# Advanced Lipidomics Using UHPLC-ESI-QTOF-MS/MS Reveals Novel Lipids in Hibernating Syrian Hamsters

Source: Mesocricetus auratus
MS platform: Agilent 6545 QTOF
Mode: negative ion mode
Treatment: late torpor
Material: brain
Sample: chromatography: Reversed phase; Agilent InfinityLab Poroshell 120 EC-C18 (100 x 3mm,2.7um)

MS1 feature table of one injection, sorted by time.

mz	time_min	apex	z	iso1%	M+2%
560.372	4.34	1.5e3	-	-	-
491.337	4.34	1.1e3	-	-	-
877.544	4.34	9.9e2	1	81	-
337.235	4.35	1.6e3	-	-	-
279.182	4.35	1.2e3	-	-	-
452.373	4.35	1.2e3	-	-	-
823.499	4.35	1.0e3	-	-	-
779.505	4.36	2.2e3	1	57	-
320.234	4.36	1.6e3	-	-	-
932.582	4.36	1.3e3	-	-	-
785.491	4.36	1.3e3	-	-	-
857.534	4.36	1.2e3	-	-	-
806.512	4.36	1.0e3	-	-	-
477.357	4.37	6.8e3	1	38	-
529.349	4.37	4.7e3	1	26	17
528.352	4.37	1.9e3	-	-	-
451.339	4.37	2.9e3	1	35	-
655.587	4.37	2.3e3	1	39	-
610.504	4.37	1.1e3	-	-	-
761.485	4.37	1.0e3	-	-	-
294.180	4.37	1.0e3	-	-	-
242.176	4.37	1.0e3	-	-	-
407.281	4.38	6.6e3	-	-	-
996.009	4.38	5.4e3	-	-	-
471.331	4.38	2.0e3	-	-	-
513.354	4.38	1.9e3	1	35	-
638.389	4.38	1.5e3	1	43	-
575.395	4.38	1.4e3	-	-	-
626.499	4.38	1.2e3	-	-	-
487.255	4.38	1.1e3	-	-	-
132.922	4.38	1.1e3	-	-	-
497.347	4.38	1.0e3	-	-	-
461.362	4.38	1.0e3	-	-	-
656.428	4.38	9.9e2	-	-	-
401.337	4.39	6.1e3	1	26	-
814.522	4.39	5.6e3	1	45	-
635.415	4.39	1.7e3	-	-	-
916.584	4.39	1.5e3	-	-	-
411.281	4.39	1.4e3	-	-	-
341.269	4.39	1.1e3	-	-	-
